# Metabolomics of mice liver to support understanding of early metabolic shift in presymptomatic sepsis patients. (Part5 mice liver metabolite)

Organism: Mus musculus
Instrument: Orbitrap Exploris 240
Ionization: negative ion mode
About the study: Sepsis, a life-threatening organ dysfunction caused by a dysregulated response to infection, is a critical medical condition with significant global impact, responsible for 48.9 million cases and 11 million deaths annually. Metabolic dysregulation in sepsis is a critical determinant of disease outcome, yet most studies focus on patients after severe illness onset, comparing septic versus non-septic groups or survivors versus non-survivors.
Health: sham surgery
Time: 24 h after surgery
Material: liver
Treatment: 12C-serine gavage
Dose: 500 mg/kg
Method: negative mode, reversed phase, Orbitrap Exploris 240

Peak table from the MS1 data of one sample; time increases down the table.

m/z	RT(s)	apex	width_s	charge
530.867	468	6.9e4	81	-
386.860	468	3.9e4	49	-
324.908	468	3.5e4	36	-
464.803	469	4.8e4	23	-
519.778	469	3.6e4	18	-
355.029	469	1.1e5	2	-
384.861	469	9.1e4	94	-
542.822	469	8.9e4	81	-
371.901	469	8.0e4	76	-
398.956	469	6.5e4	3	-
678.797	469	4.8e4	20	-
330.899	469	4.7e4	13	-
260.917	469	4.3e4	79	-
517.780	469	3.5e4	23	-
417.850	469	3.3e4	22	-
464.879	469	2.9e4	27	-
451.970	470	1.6e5	3	-
363.924	470	1.2e5	3	-
371.958	470	1.0e5	3	-
370.003	470	9.7e4	3	-
688.753	470	6.6e4	39	-
452.923	470	5.5e4	28	-
239.060	470	4.4e4	3	-
130.984	470	3.1e4	36	-
394.818	470	3.0e4	22	-
219.949	470	5.1e4	7	-
478.777	470	5.0e4	112	-
666.842	470	2.9e4	44	-
223.901	471	7.9e4	7	-
229.145	471	7.7e4	3	-
294.870	471	4.1e4	71	-
690.750	471	3.5e4	34	-
444.879	471	3.2e4	9	-
315.229	472	5.1e4	3	-
186.934	472	4.2e4	38	-
209.919	472	3.7e4	10	-
541.824	472	3.8e4	32	-
669.750	472	3.6e4	24	-
654.805	472	3.3e4	16	-
316.948	473	1.1e5	81	-
690.694	473	3.3e4	24	-
532.790	473	3.0e4	32	-
315.182	474	1.0e5	3	-
223.901	474	7.0e4	7	-
488.238	474	1.6e5	3	-
396.891	474	8.2e4	84	-
756.741	474	3.8e4	35	-
452.849	474	3.5e4	17	-
676.797	475	8.5e4	49	-
102.934	475	7.4e4	12	-
515.823	475	3.8e4	22	-
330.899	475	3.5e4	7	-
343.893	476	3.7e4	61	-
341.179	476	3.4e4	4	-
248.922	476	3.2e4	33	-
507.876	476	3.7e4	61	-
305.870	476	2.9e4	39	-
384.935	477	6.3e4	73	-
598.854	477	6.0e4	31	-
489.825	477	3.6e4	32	-
223.134	478	1.0e5	3	-
438.099	478	1.6e5	3	-
418.041	478	1.1e5	3	-
239.067	478	1.0e5	5	-
180.067	478	7.5e4	3	-
407.169	478	6.8e4	3	-
236.105	478	4.7e4	3	-
793.691	478	4.0e4	15	-
309.172	478	3.6e4	7	-
75.009	478	3.2e4	13	-
316.875	479	8.2e4	106	-
294.880	479	4.0e4	68	-
539.825	479	3.1e4	29	-
435.206	480	8.9e4	4	-
471.837	480	6.4e4	82	-
622.762	480	6.1e4	60	-
393.894	480	5.3e4	75	-
544.818	480	4.8e4	69	-
263.866	480	3.4e4	12	-
407.879	480	3.2e4	16	-
125.899	480	8.0e4	52	-
224.909	480	4.4e4	78	-
288.937	480	3.4e4	20	-
355.849	480	3.0e4	16	-
241.914	481	5.0e4	9	-
410.812	481	3.2e4	32	-
482.167	481	3.1e4	8	-
186.114	481	3.0e4	5	-
473.996	482	1.1e5	7	1
463.967	482	5.9e4	5	-
591.762	482	2.9e4	7	-
294.954	482	5.1e4	32	-
121.923	482	4.3e4	16	-
221.842	482	3.3e4	35	-
477.778	482	3.0e4	18	-
429.988	483	1.7e5	3	-
243.160	483	1.5e5	3	-
419.959	483	1.3e5	3	-
102.934	483	9.3e4	6	-
473.836	483	7.3e4	80	-
194.082	483	7.0e4	4	-
214.880	483	3.2e4	13	-
328.904	484	8.8e4	78	-
672.780	484	3.4e4	5	-
517.779	484	3.4e4	16	-
155.897	484	5.1e4	23	-
386.859	484	3.4e4	8	-
443.831	485	1.1e5	80	-
435.206	485	8.8e4	3	-
492.195	485	5.7e4	9	-
502.224	485	4.7e4	8	-
463.890	485	4.0e4	14	-
744.784	485	3.8e4	52	-
406.862	485	3.1e4	12	-
601.323	486	1.2e5	3	-
250.884	486	4.8e4	48	-
576.862	486	4.5e4	42	-
297.925	486	4.0e4	34	-
372.900	486	3.1e4	7	-
414.851	486	3.0e4	23	-
262.858	486	3.0e4	4	-
344.038	486	1.7e5	3	-
334.010	486	1.6e5	3	-
302.874	486	3.6e4	37	-
227.165	487	1.1e5	3	-
362.049	487	1.1e5	3	-
346.054	487	1.0e5	3	-
336.026	487	7.4e4	4	-
573.789	487	4.1e4	40	-
669.749	487	3.4e4	42	-
394.085	487	6.9e4	3	-
619.767	487	4.9e4	76	-
539.825	487	3.3e4	16	-
411.305	488	9.6e4	3	-
249.153	488	3.1e4	5	-
436.132	489	4.4e4	49	-
346.863	489	4.1e4	34	-
136.984	489	3.9e4	42	-
174.865	489	3.5e4	26	-
347.841	489	3.4e4	10	-
147.939	489	3.4e4	71	-
538.801	489	3.2e4	13	-
177.952	489	3.0e4	18	-
617.768	490	4.0e4	59	-
160.893	490	3.8e4	53	-
218.952	490	3.1e4	9	-
141.936	490	3.0e4	5	-
223.901	491	1.0e5	20	-
219.951	491	8.6e4	36	-
147.947	491	5.7e4	13	-
163.978	491	4.3e4	63	-
488.779	491	2.9e4	5	-
378.918	491	1.1e5	69	-
270.971	491	4.3e4	64	-
672.781	491	3.7e4	7	-
266.896	491	3.7e4	33	-
204.897	491	3.4e4	50	-
141.868	491	3.0e4	11	-
402.851	491	3.0e4	9	-
295.137	492	4.6e4	9	-
263.866	492	3.6e4	7	-
105.017	492	3.5e4	9	-
530.793	493	4.6e4	31	-
199.887	493	4.3e4	66	-
437.222	493	4.3e4	3	-
766.694	493	3.8e4	9	-
690.750	493	3.7e4	29	-
242.082	493	5.5e4	3	-
458.862	493	4.5e4	24	-
505.801	493	3.8e4	48	-
390.872	493	3.4e4	33	-
320.833	493	3.0e4	15	-
102.933	494	8.0e4	6	-
622.707	494	7.8e4	54	-
439.889	494	5.9e4	76	-
446.906	494	5.9e4	64	-
426.829	494	4.8e4	76	-
357.922	494	3.2e4	16	-
860.678	494	2.9e4	7	-
159.887	495	3.0e4	5	-
245.887	495	7.5e4	58	-
616.769	495	3.9e4	16	-
321.872	495	3.1e4	20	-
524.849	496	1.1e5	71	-
123.878	496	1.0e5	44	-
486.786	496	5.3e4	45	-
524.775	496	4.5e4	55	-
104.929	496	4.1e4	38	-
541.824	496	3.3e4	13	-
75.009	496	3.3e4	12	-
456.005	497	1.5e5	3	-
99.926	497	1.2e5	5	-
525.989	497	9.1e4	3	-
183.856	497	6.0e4	15	-
83.931	497	4.9e4	7	-
417.849	497	4.3e4	10	-
410.812	497	4.3e4	35	-
678.797	497	4.0e4	24	-
132.923	497	3.8e4	9	-
288.936	497	3.6e4	30	-
165.894	497	3.4e4	17	-
155.897	497	5.0e4	128	-
198.932	497	4.4e4	72	-
271.874	497	4.1e4	16	-
483.792	497	3.6e4	20	-
611.717	497	3.2e4	16	-
143.935	498	1.4e5	64	-
327.906	498	3.4e4	48	-
159.008	498	3.2e4	20	-
223.901	499	1.0e5	5	-
724.703	499	6.8e4	34	-
673.742	499	4.1e4	19	-
398.887	499	3.7e4	53	-
394.817	499	3.4e4	45	-
119.033	499	3.2e4	36	-
306.908	499	3.2e4	24	-
670.780	499	7.1e4	25	-
146.931	499	6.1e4	34	-
102.933	499	5.8e4	4	-
197.902	499	5.6e4	37	-
204.018	499	5.1e4	61	-
488.778	499	5.0e4	8	-
556.764	499	5.0e4	74	-
274.859	499	4.7e4	45	-
793.691	499	4.7e4	20	-
526.851	500	5.7e4	36	-
330.899	500	3.4e4	18	-
187.842	500	3.0e4	7	-
129.867	501	1.5e5	61	-
476.830	501	5.7e4	72	-
174.926	501	4.3e4	24	-
790.696	501	3.4e4	14	-
318.872	501	2.9e4	9	-
185.845	501	1.5e5	60	-
206.855	501	6.8e4	45	-
339.807	501	6.0e4	36	-
219.845	501	6.0e4	57	-
318.798	501	5.1e4	65	-
362.941	501	4.8e4	78	-
238.858	501	4.3e4	65	-
312.172	501	4.0e4	53	-
240.855	501	3.4e4	9	-
324.908	501	3.0e4	16	-
372.900	501	3.0e4	5	-
602.792	502	1.0e5	49	-
195.874	502	8.9e4	16	-
189.858	502	7.5e4	32	-
164.836	502	7.5e4	57	-
172.894	502	5.8e4	16	-
324.835	502	4.8e4	47	-
134.988	502	3.0e4	9	-
218.868	502	3.0e4	14	-
557.813	502	2.9e4	6	-
608.810	503	1.3e5	78	-
102.933	503	7.3e4	6	-
309.857	503	3.7e4	65	-
186.853	503	3.1e4	5	-
285.853	503	3.0e4	13	-
604.792	503	4.7e4	36	-
327.831	503	4.5e4	70	-
530.792	503	4.4e4	27	-
538.826	503	3.0e4	22	-
536.805	504	5.9e4	56	-
212.921	504	5.0e4	5	-
660.824	504	4.4e4	57	-
166.994	504	3.5e4	10	-
102.957	504	3.2e4	8	-
598.780	504	3.1e4	15	-
187.097	504	3.0e4	13	-
121.923	505	3.9e4	40	-
365.885	505	3.1e4	6	-
216.883	505	8.0e4	56	-
592.836	505	6.8e4	61	-
754.740	505	6.2e4	24	-
117.000	505	3.2e4	30	-
223.951	505	3.1e4	11	-
488.829	506	8.0e4	72	-
514.893	506	5.2e4	28	-
407.879	506	3.5e4	4	-
390.872	506	3.5e4	13	-
403.849	506	3.4e4	20	-
133.907	507	1.5e5	63	-
303.913	507	1.3e5	62	-
186.904	507	1.1e5	9	-
161.850	507	1.1e5	55	-
163.897	507	1.0e5	7	-
122.894	507	9.3e4	59	-
102.933	507	8.0e4	7	-
286.051	507	7.2e4	3	-
228.908	507	6.5e4	51	-
121.905	507	6.2e4	13	-
205.883	507	4.7e4	63	-
127.942	507	4.7e4	42	-
126.874	507	3.9e4	52	-
474.193	507	3.9e4	13	-
209.919	507	3.4e4	3	-
778.711	507	3.3e4	20	-
451.808	507	3.2e4	11	-
131.944	507	3.1e4	24	-
159.897	507	1.2e5	63	-
176.909	507	7.8e4	48	-
145.923	507	6.2e4	18	-
190.934	507	5.5e4	64	-
624.707	507	5.3e4	48	-
324.881	507	5.0e4	53	-
342.854	507	4.0e4	49	-
679.705	507	3.4e4	16	-
173.876	507	3.2e4	5	-
792.690	508	9.6e4	42	-
299.234	508	8.1e4	3	-
747.692	508	4.3e4	64	-
476.776	509	1.8e5	116	1
219.951	509	1.0e5	23	-
620.764	509	9.6e4	82	-
312.851	509	8.9e4	60	-
488.091	509	6.0e4	2	-
610.810	509	5.5e4	82	-
497.850	509	5.0e4	63	-
474.781	509	4.7e4	24	-
299.825	509	3.9e4	8	-
256.868	509	3.7e4	61	-
124.891	509	3.0e4	5	-
281.903	509	7.7e4	46	-
508.874	509	4.7e4	66	-
184.890	509	3.7e4	30	-
673.743	509	3.2e4	8	-
483.792	509	3.2e4	7	-
157.863	509	3.0e4	9	-
219.863	510	1.5e5	55	-
213.873	510	8.2e4	38	-
387.287	510	6.5e4	3	-
193.857	510	6.4e4	57	-
209.923	510	6.2e4	39	-
175.962	510	5.5e4	34	-
446.161	510	5.2e4	62	-
161.894	510	4.6e4	59	-
274.960	510	3.6e4	26	-
290.890	510	3.1e4	16	-
756.741	510	3.1e4	7	-
333.135	511	1.6e5	3	-
350.125	511	1.4e5	3	-
293.885	511	1.1e5	24	-
401.123	511	9.5e4	3	-
241.914	511	7.2e4	5	-
183.856	511	6.2e4	16	-
615.042	511	5.9e4	3	-
302.912	511	5.8e4	53	-
534.781	511	5.6e4	73	-
184.856	511	5.4e4	47	-
269.877	511	5.3e4	33	-
171.886	511	4.9e4	57	-
233.861	511	8.6e4	53	-
210.867	511	7.2e4	22	-
338.874	511	3.9e4	56	-
349.836	512	1.8e5	60	-
297.827	512	9.0e4	60	-
271.929	512	8.2e4	64	-
182.902	512	3.2e4	50	-
305.860	513	3.7e4	63	-
188.888	513	3.3e4	27	-
348.839	513	3.1e4	16	-
233.890	513	3.0e4	4	-
150.877	513	1.3e5	55	-
247.902	513	8.5e4	57	-
511.071	513	4.9e4	7	-
190.888	513	4.8e4	43	-
209.919	513	4.5e4	8	-
223.951	513	3.6e4	14	-
256.921	513	3.3e4	5	-
253.919	514	1.6e5	72	-
365.140	514	1.5e5	5	1
433.128	514	7.3e4	7	-
353.849	514	6.2e4	61	-
162.893	514	6.1e4	55	-
579.059	514	4.7e4	7	-
611.717	514	4.4e4	20	-
295.882	514	4.4e4	57	-
647.047	514	4.3e4	7	-
130.984	514	3.2e4	30	-
630.765	514	3.0e4	4	-
443.083	515	5.7e4	7	-
382.131	515	5.2e4	7	-
586.818	515	5.0e4	55	-
171.879	515	4.9e4	42	-
309.153	515	4.9e4	10	-
231.871	515	4.2e4	63	-
266.896	515	3.8e4	28	-
143.932	515	3.7e4	61	-
204.897	515	3.5e4	15	-
793.691	515	3.2e4	13	-
156.895	515	3.1e4	24	-
468.816	515	2.9e4	25	-
226.892	515	1.8e5	57	-
236.929	515	1.1e5	67	-
102.934	515	7.6e4	11	-
173.909	515	6.7e4	49	-
165.933	515	5.0e4	58	-
346.864	515	4.3e4	26	-
251.938	515	3.9e4	55	-
347.841	515	3.5e4	9	-
